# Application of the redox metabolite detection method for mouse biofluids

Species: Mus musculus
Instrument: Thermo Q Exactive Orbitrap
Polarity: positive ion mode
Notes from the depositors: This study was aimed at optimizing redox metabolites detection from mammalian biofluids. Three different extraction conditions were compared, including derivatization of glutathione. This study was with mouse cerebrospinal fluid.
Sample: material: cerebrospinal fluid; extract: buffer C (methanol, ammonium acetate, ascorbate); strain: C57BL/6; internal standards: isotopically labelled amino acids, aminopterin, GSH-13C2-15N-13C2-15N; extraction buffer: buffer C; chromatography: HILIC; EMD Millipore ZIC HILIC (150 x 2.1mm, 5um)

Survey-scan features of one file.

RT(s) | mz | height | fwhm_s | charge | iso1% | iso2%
358 | 520.435 | 2.9e4 | 36 | - | - | -
358 | 84.044 | 2.5e4 | 9 | - | - | -
358 | 142.086 | 2.4e4 | 59 | - | - | -
358 | 232.101 | 2.2e4 | 18 | - | - | -
360 | 155.045 | 3.8e4 | 32 | - | - | -
361 | 111.117 | 2.4e4 | 60 | - | - | -
361 | 159.157 | 2.4e4 | 21 | - | - | -
361 | 185.117 | 2.3e4 | 21 | - | - | -
361 | 109.101 | 2.3e4 | 33 | - | - | -
361 | 144.175 | 2.3e4 | 26 | - | - | -
361 | 118.065 | 2.2e4 | 20 | - | - | -
363 | 213.048 | 6.6e4 | 44 | - | - | -
363 | 261.120 | 5.1e4 | 65 | - | - | -
363 | 658.508 | 2.6e4 | 30 | - | - | -
363 | 614.482 | 2.5e4 | 18 | - | - | -
363 | 436.959 | 2.4e4 | 23 | - | - | -
363 | 117.139 | 2.4e4 | 12 | - | - | -
363 | 364.341 | 2.3e4 | 9 | - | - | -
363 | 493.408 | 2.3e4 | 32 | - | - | -
364 | 183.083 | 1.9e4 | 8 | - | - | -
366 | 175.071 | 3.1e4 | 18 | - | - | -
366 | 175.112 | 2.4e4 | 29 | - | - | -
366 | 166.071 | 2.3e4 | 17 | - | - | -
367 | 162.998 | 4.0e4 | 60 | - | - | -
367 | 172.141 | 2.5e4 | 17 | - | - | -
367 | 166.107 | 2.0e4 | 8 | - | - | -
367 | 203.143 | 1.9e4 | 14 | - | - | -
369 | 253.079 | 1.1e5 | 33 | - | - | -
369 | 432.996 | 4.5e4 | 29 | - | - | -
369 | 557.246 | 2.7e4 | 69 | - | - | -
369 | 284.294 | 2.3e4 | 14 | - | - | -
369 | 193.008 | 2.2e4 | 17 | - | - | -
369 | 489.361 | 2.0e4 | 18 | - | - | -
369 | 205.137 | 1.9e4 | 15 | - | - | -
370 | 214.191 | 2.2e4 | 21 | - | - | -
370 | 471.105 | 2.2e4 | 12 | - | - | -
370 | 214.253 | 2.2e4 | 26 | - | - | -
370 | 299.084 | 2.1e4 | 14 | - | - | -
372 | 237.169 | 3.4e4 | 109 | - | - | -
372 | 129.139 | 2.9e4 | 38 | - | - | -
372 | 234.982 | 2.6e4 | 62 | - | - | -
372 | 212.164 | 2.2e4 | 24 | - | - | -
374 | 340.971 | 3.6e4 | 20 | - | - | -
374 | 197.154 | 2.9e4 | 35 | - | - | -
374 | 190.993 | 2.8e4 | 30 | - | - | -
375 | 144.987 | 5.6e4 | 24 | - | - | -
375 | 172.108 | 5.0e4 | 42 | - | - | -
375 | 432.105 | 4.6e4 | 27 | - | - | -
375 | 418.949 | 3.0e4 | 30 | - | - | -
375 | 222.055 | 2.9e4 | 21 | - | - | -
375 | 414.985 | 2.6e4 | 30 | - | - | -
375 | 209.003 | 2.1e4 | 30 | - | - | -
375 | 248.149 | 2.0e4 | 6 | - | - | -
375 | 181.122 | 1.9e4 | 39 | - | - | -
377 | 156.987 | 6.7e4 | 26 | - | - | -
377 | 142.035 | 4.1e4 | 24 | - | - | -
377 | 134.118 | 3.7e4 | 27 | - | - | -
377 | 279.046 | 3.5e4 | 26 | - | - | -
377 | 208.934 | 3.1e4 | 60 | - | - | -
377 | 295.023 | 2.9e4 | 26 | - | - | -
377 | 365.095 | 2.1e4 | 18 | - | - | -
377 | 166.052 | 2.1e4 | 14 | - | - | -
378 | 315.079 | 2.9e4 | 30 | - | - | -
378 | 215.164 | 2.2e4 | 12 | - | - | -
380 | 206.077 | 3.4e4 | 20 | - | - | -
380 | 138.076 | 3.3e4 | 32 | - | - | -
380 | 198.112 | 1.9e4 | 14 | - | - | -
381 | 140.002 | 7.4e4 | 32 | - | - | -
381 | 155.154 | 4.0e4 | 29 | - | - | -
381 | 240.969 | 3.5e4 | 41 | - | - | -
381 | 158.012 | 3.3e4 | 29 | - | - | -
381 | 124.024 | 3.0e4 | 11 | - | - | -
381 | 448.349 | 2.7e4 | 41 | - | - | -
383 | 295.053 | 1.1e5 | 8 | - | - | -
383 | 317.035 | 6.6e4 | 6 | - | - | -
383 | 198.087 | 6.6e4 | 8 | - | - | -
383 | 241.079 | 5.8e4 | 9 | - | - | -
383 | 267.058 | 5.7e4 | 12 | - | - | -
383 | 218.066 | 3.0e4 | 38 | - | - | -
383 | 341.047 | 2.5e4 | 8 | - | - | -
383 | 259.092 | 2.5e4 | 14 | - | - | -
383 | 230.006 | 2.4e4 | 15 | - | - | -
383 | 204.100 | 2.4e4 | 14 | - | - | -
384 | 378.114 | 1.1e5 | 14 | - | - | -
384 | 109.063 | 1.0e5 | 11 | - | - | -
384 | 213.087 | 8.8e4 | 14 | - | - | -
384 | 340.113 | 8.6e4 | 11 | - | - | -
384 | 142.050 | 7.9e4 | 42 | - | - | -
384 | 104.053 | 6.6e4 | 8 | - | - | -
384 | 319.065 | 5.9e4 | 8 | - | - | -
384 | 140.044 | 5.2e4 | 8 | - | - | -
384 | 127.050 | 5.1e4 | 8 | - | - | -
384 | 90.055 | 5.0e4 | 26 | - | - | -
384 | 361.123 | 4.6e4 | 14 | - | - | -
384 | 271.092 | 4.6e4 | 9 | - | - | -
384 | 126.055 | 4.5e4 | 155 | - | - | -
384 | 400.096 | 4.1e4 | 15 | - | - | -
384 | 453.234 | 4.1e4 | 8 | - | - | -
384 | 287.087 | 3.2e4 | 17 | - | - | -
384 | 185.056 | 2.6e4 | 18 | - | - | -
384 | 546.463 | 2.2e4 | 9 | - | - | -
386 | 124.063 | 1.0e5 | 12 | - | - | -
386 | 142.097 | 9.9e4 | 15 | - | - | -
386 | 171.076 | 9.7e4 | 9 | - | - | -
386 | 279.058 | 9.2e4 | 9 | - | - | -
386 | 234.144 | 6.3e4 | 8 | - | - | -
386 | 143.081 | 5.5e4 | 24 | - | - | -
386 | 188.055 | 4.9e4 | 39 | - | - | -
386 | 229.081 | 4.4e4 | 14 | - | - | -
386 | 230.066 | 3.9e4 | 8 | - | - | -
386 | 260.076 | 3.8e4 | 14 | - | - | -
386 | 373.085 | 3.6e4 | 8 | - | - | -
386 | 441.161 | 3.5e4 | 18 | - | - | -
386 | 185.117 | 3.1e4 | 84 | - | - | -
386 | 385.087 | 3.1e4 | 62 | - | - | -
386 | 351.102 | 3.1e4 | 6 | - | - | -
386 | 147.076 | 2.6e4 | 8 | - | - | -
386 | 431.092 | 2.2e4 | 12 | - | - | -
387 | 156.065 | 8.3e4 | 44 | - | - | -
387 | 182.190 | 7.8e4 | 47 | - | - | -
387 | 113.023 | 7.6e4 | 11 | - | - | -
387 | 274.103 | 6.7e4 | 38 | - | - | -
387 | 315.118 | 5.4e4 | 20 | - | - | -
387 | 176.037 | 4.4e4 | 6 | - | - | -
387 | 258.060 | 4.0e4 | 36 | - | - | -
387 | 275.258 | 3.4e4 | 146 | - | - | -
387 | 224.076 | 3.3e4 | 39 | - | - | -
387 | 341.097 | 3.1e4 | 6 | - | - | -
387 | 154.086 | 2.9e4 | 21 | - | - | -
387 | 121.069 | 2.7e4 | 11 | - | - | -
387 | 122.096 | 2.3e4 | 39 | - | - | -
387 | 153.066 | 2.1e4 | 8 | - | - | -
387 | 354.284 | 2.1e4 | 15 | - | - | -
389 | 160.060 | 6.5e4 | 12 | - | - | -
389 | 154.050 | 5.0e4 | 59 | - | - | -
389 | 379.098 | 4.4e4 | 11 | - | - | -
389 | 212.212 | 3.8e4 | 39 | - | - | -
389 | 195.076 | 3.8e4 | 30 | - | - | -
389 | 186.944 | 3.7e4 | 6 | - | - | -
389 | 427.097 | 3.7e4 | 15 | - | - | -
389 | 248.076 | 3.6e4 | 68 | - | - | -
389 | 119.081 | 3.6e4 | 29 | - | - | -
389 | 237.169 | 3.2e4 | 91 | - | - | -
389 | 212.103 | 3.0e4 | 8 | - | - | -
389 | 236.113 | 3.0e4 | 158 | - | - | -
389 | 520.435 | 2.7e4 | 30 | - | - | -
389 | 408.368 | 2.5e4 | 44 | - | - | -
389 | 656.581 | 2.5e4 | 42 | - | - | -
389 | 364.342 | 2.2e4 | 36 | - | - | -
389 | 252.159 | 2.1e4 | 11 | - | - | -
389 | 118.065 | 2.1e4 | 26 | - | - | -
389 | 148.097 | 1.9e4 | 12 | - | - | -
390 | 184.108 | 1.0e5 | 42 | - | - | -
390 | 384.978 | 9.2e4 | 12 | - | - | -
390 | 205.082 | 7.4e4 | 65 | - | - | -
390 | 222.097 | 7.3e4 | 63 | - | - | -
390 | 201.050 | 6.7e4 | 17 | - | - | -
390 | 351.043 | 4.7e4 | 14 | - | - | -
390 | 445.119 | 3.1e4 | 86 | - | - | -
390 | 172.966 | 3.1e4 | 6 | - | - | -
390 | 123.080 | 2.6e4 | 56 | - | - | -
390 | 128.071 | 2.4e4 | 81 | - | - | -
392 | 278.074 | 5.5e4 | 20 | - | - | -
392 | 199.063 | 2.3e4 | 11 | - | - | -
392 | 848.765 | 2.1e4 | 14 | - | - | -
392 | 326.378 | 2.0e4 | 14 | - | - | -
392 | 164.136 | 1.9e4 | 14 | - | - | -
393 | 282.060 | 9.2e4 | 14 | - | - | -
393 | 244.092 | 8.3e4 | 20 | - | - | -
393 | 112.050 | 7.9e4 | 21 | - | - | -
393 | 392.118 | 7.4e4 | 12 | - | - | -
393 | 350.059 | 3.1e4 | 21 | - | - | -
393 | 347.060 | 2.8e4 | 9 | - | - | -
393 | 109.101 | 2.5e4 | 95 | - | - | -
393 | 306.300 | 2.2e4 | 33 | - | - | -
395 | 347.108 | 6.8e4 | 23 | - | - | -
395 | 328.077 | 6.5e4 | 23 | - | - | -
395 | 364.087 | 4.3e4 | 12 | - | - | -
395 | 322.053 | 3.7e4 | 18 | - | - | -
395 | 261.120 | 3.1e4 | 15 | - | - | -
395 | 362.211 | 3.1e4 | 113 | - | - | -
396 | 588.446 | 3.9e4 | 65 | - | - | -
396 | 556.440 | 2.5e4 | 14 | - | - | -
396 | 521.381 | 2.2e4 | 8 | - | - | -
396 | 211.180 | 2.0e4 | 26 | - | - | -
396 | 752.513 | 1.7e4 | 11 | - | - | -
398 | 253.179 | 3.4e4 | 216 | - | - | -
398 | 278.268 | 2.9e4 | 137 | - | - | -
398 | 250.050 | 2.5e4 | 24 | - | - | -
399 | 158.045 | 6.7e4 | 18 | - | - | -
399 | 211.169 | 3.4e4 | 163 | - | - | -
399 | 267.045 | 2.6e4 | 8 | - | - | -
399 | 168.065 | 2.2e4 | 12 | - | - | -
399 | 878.811 | 2.2e4 | 12 | - | - | -
399 | 215.066 | 1.8e4 | 17 | - | - | -
401 | 455.090 | 5.5e4 | 24 | - | - | -
401 | 332.999 | 2.8e4 | 30 | - | - | -
401 | 116.071 | 2.8e4 | 11 | - | - | -
401 | 209.013 | 2.4e4 | 15 | - | - | -
401 | 184.060 | 2.3e4 | 15 | - | - | -
